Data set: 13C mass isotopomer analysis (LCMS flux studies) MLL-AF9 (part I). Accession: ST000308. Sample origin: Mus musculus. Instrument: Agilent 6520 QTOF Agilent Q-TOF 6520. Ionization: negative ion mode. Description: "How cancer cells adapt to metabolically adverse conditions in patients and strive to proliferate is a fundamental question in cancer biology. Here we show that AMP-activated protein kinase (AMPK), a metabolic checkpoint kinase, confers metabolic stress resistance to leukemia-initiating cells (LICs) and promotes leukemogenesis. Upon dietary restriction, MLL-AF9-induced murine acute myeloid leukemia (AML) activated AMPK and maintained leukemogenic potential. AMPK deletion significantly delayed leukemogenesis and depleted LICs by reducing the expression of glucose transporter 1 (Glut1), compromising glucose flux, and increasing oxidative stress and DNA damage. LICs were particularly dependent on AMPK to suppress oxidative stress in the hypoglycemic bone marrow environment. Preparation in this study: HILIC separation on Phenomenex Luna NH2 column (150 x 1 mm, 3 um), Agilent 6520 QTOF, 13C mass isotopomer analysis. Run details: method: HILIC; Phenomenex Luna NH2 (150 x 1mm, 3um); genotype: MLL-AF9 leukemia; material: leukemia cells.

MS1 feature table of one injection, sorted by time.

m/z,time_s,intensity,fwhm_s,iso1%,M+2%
685.433,131,5.4e3,10,58,-
899.668,131,5.0e3,19,69,-
437.309,131,4.8e3,11,-,-
211.132,131,4.7e3,10,-,-
388.153,131,1.7e3,10,-,-
599.507,131,1.5e3,6,-,-
728.575,131,1.4e3,7,-,-
685.438,132,5.4e3,11,58,-
715.435,132,3.4e3,9,39,48
704.543,132,3.2e3,6,-,-
741.608,132,1.8e3,20,-,-
133.051,132,1.7e3,13,-,-
933.722,132,1.3e3,15,-,-
770.631,132,1.2e3,16,-,-
845.664,133,2.3e3,18,82,-
588.323,133,1.4e3,18,-,-
776.611,133,1.2e3,14,-,-
653.468,134,4.6e3,7,-,-
617.477,134,4.4e3,14,57,-
737.545,134,2.4e3,7,-,-
855.978,134,2.1e3,14,-,-
775.626,134,1.8e3,15,-,-
420.794,134,1.5e3,13,-,-
645.130,134,1.3e3,10,-,-
749.375,134,1.2e3,11,-,-
745.624,135,2.4e3,13,53,68
743.624,135,2.3e3,17,-,-
773.639,135,2.3e3,6,57,-
739.542,135,2.0e3,8,-,-
771.648,135,1.9e3,12,-,-
589.318,135,1.8e3,22,-,-
133.053,135,1.8e3,11,-,-
339.326,135,1.7e3,8,-,-
729.601,135,1.7e3,5,-,-
965.999,135,1.2e3,17,-,-
115.075,136,5.2e3,26,-,-
422.793,136,4.2e3,10,-,-
821.649,136,3.1e3,14,-,-
901.669,136,2.9e3,18,-,-
433.138,136,2.1e3,21,-,-
707.562,136,2.0e3,13,-,-
639.497,136,1.9e3,15,-,-
509.359,136,1.8e3,16,-,-
786.672,136,1.7e3,19,-,-
590.501,136,1.4e3,6,-,-
767.607,136,1.3e3,8,-,-
737.339,137,5.6e3,16,66,73
663.521,137,5.1e3,6,46,-
424.791,137,5.0e3,9,-,-
637.492,137,4.4e3,18,-,-
687.573,137,4.3e3,12,61,40
392.827,137,3.9e3,8,-,-
695.175,137,3.8e3,8,-,-
749.601,137,3.1e3,11,63,-
611.478,137,3.0e3,9,-,-
386.829,137,2.8e3,9,-,-
468.165,137,2.5e3,5,-,-
697.174,137,2.3e3,6,55,-
589.169,137,2.2e3,9,-,-
428.786,137,2.1e3,9,-,-
613.493,137,1.9e3,7,-,-
785.669,137,1.9e3,20,-,-
666.548,137,1.6e3,11,-,-
347.100,137,1.5e3,5,-,-
747.377,137,1.5e3,15,69,-
731.597,137,1.4e3,9,-,-
671.276,137,1.2e3,6,-,-
440.287,137,1.2e3,12,-,-
426.789,138,3.9e3,10,-,-
397.092,138,3.8e3,6,-,-
631.519,138,3.4e3,9,34,-
455.323,138,3.3e3,22,-,-
575.118,138,2.9e3,7,45,-
383.066,138,2.8e3,6,-,-
696.177,138,2.8e3,6,-,-
727.993,138,2.7e3,13,-,-
589.525,138,2.6e3,8,-,-
827.568,138,2.5e3,8,78,70
469.122,138,2.4e3,8,-,-
577.125,138,2.1e3,5,-,-
744.620,138,1.8e3,10,-,-
966.999,138,1.7e3,27,-,-
713.570,138,1.6e3,9,-,-
619.477,138,1.6e3,17,-,-
591.169,138,1.4e3,7,-,-
714.573,138,1.3e3,13,-,-
691.553,138,1.3e3,8,-,-
659.198,139,5.6e3,5,53,34
724.484,139,4.7e3,3,-,-
491.354,139,4.1e3,4,-,-
455.328,139,4.0e3,10,-,-
539.141,139,3.6e3,6,44,-
605.470,139,3.3e3,9,-,-
93.034,139,3.0e3,6,-,-
723.977,139,2.9e3,5,-,-
346.120,139,2.9e3,6,-,-
419.083,139,2.9e3,4,-,-
249.159,139,2.6e3,8,-,-
454.331,139,2.6e3,11,-,-
129.091,139,2.4e3,26,-,-
712.558,139,2.4e3,7,-,-
437.138,139,2.2e3,6,-,-
553.190,139,2.0e3,23,-,-
627.510,139,1.5e3,5,-,-
211.079,140,5.4e3,6,-,-
369.239,140,5.2e3,7,-,-
319.095,140,4.5e3,4,-,-
713.185,140,4.4e3,5,-,-
327.032,140,4.1e3,25,-,-
610.577,140,3.6e3,11,47,-
513.317,140,3.0e3,7,-,-
489.340,140,2.7e3,5,-,-
824.525,140,2.5e3,7,-,-
580.077,140,2.4e3,5,-,-
349.081,140,2.3e3,4,-,-
273.099,140,2.0e3,5,-,-
279.231,140,1.4e3,5,-,-
478.295,141,5.3e3,5,42,-
514.307,141,5.0e3,6,-,-
626.351,141,4.9e3,5,-,-
236.179,141,4.9e3,6,-,-
628.365,141,4.8e3,5,36,-
281.247,141,3.8e3,6,-,-
614.288,141,3.5e3,6,-,-
264.159,141,3.5e3,5,-,-
612.307,141,2.8e3,6,50,-
372.162,141,2.7e3,5,-,-
479.368,141,2.3e3,4,-,-
652.417,141,2.2e3,4,-,-
199.168,141,1.5e3,48,-,-
1051.654,142,5.7e3,5,50,-
705.993,142,5.5e3,8,-,-
608.390,142,3.8e3,5,-,-
224.068,142,3.6e3,7,-,-
141.016,142,3.3e3,65,-,-
227.200,142,2.9e3,10,-,-
1079.686,142,2.8e3,6,-,-
894.944,142,2.8e3,6,-,-
844.947,142,2.6e3,5,-,-
994.939,142,2.4e3,4,-,-
944.939,142,2.4e3,6,-,-
622.370,142,2.4e3,6,-,-
598.342,142,2.4e3,5,-,-
804.538,142,2.2e3,5,-,-
794.947,142,2.2e3,7,-,-
464.313,142,2.0e3,5,-,-
848.565,142,1.9e3,4,-,-
253.216,142,1.6e3,8,-,-
360.311,142,1.6e3,9,-,-
536.325,142,1.5e3,4,-,-
242.082,142,1.4e3,5,-,-
125.035,142,1.3e3,12,-,-
1039.676,143,5.8e3,5,64,-
680.449,143,5.3e3,7,-,-
452.279,143,4.6e3,5,-,-
1037.674,143,3.5e3,5,52,-
241.081,143,3.2e3,11,-,-
134.047,143,3.1e3,9,-,-
1035.690,143,2.6e3,5,-,-
592.256,143,1.9e3,8,-,-
744.950,143,1.8e3,11,-,-
694.955,143,1.8e3,9,-,-
664.382,143,1.8e3,5,-,-
164.034,143,1.6e3,5,-,-
640.338,143,1.6e3,4,-,-
830.550,143,1.4e3,10,-,-
874.566,143,1.2e3,9,-,-
1081.693,144,3.7e3,6,66,61
706.474,144,2.3e3,10,-,-
356.104,144,2.1e3,8,-,-
644.957,144,1.7e3,9,-,-
594.965,144,1.5e3,13,-,-
544.964,144,1.5e3,12,-,-
1113.621,144,1.3e3,4,-,-
806.550,145,4.7e3,18,54,-
706.466,145,2.4e3,7,46,-
997.670,145,2.1e3,5,-,-
494.967,145,1.3e3,11,-,-
656.405,146,5.0e3,12,39,-
574.288,146,4.0e3,6,-,-
334.055,146,3.6e3,8,-,-
576.282,146,3.4e3,4,-,-
780.528,146,3.0e3,22,45,-
708.444,146,2.5e3,7,-,-
732.494,146,1.7e3,11,-,-
632.261,146,1.6e3,9,-,-
634.264,146,1.6e3,9,-,-
826.532,146,1.5e3,25,-,-
380.974,146,1.3e3,29,-,-
682.429,147,3.1e3,12,45,-
610.404,147,2.5e3,11,44,-
374.139,147,2.3e3,6,-,-
620.430,147,2.0e3,15,48,-
430.972,147,1.7e3,8,-,-
850.569,147,1.4e3,8,-,-
586.366,148,3.8e3,12,47,-
756.497,148,3.3e3,31,42,82
612.419,148,2.4e3,5,-,-
734.458,148,2.0e3,5,-,-
818.557,148,1.7e3,15,-,-
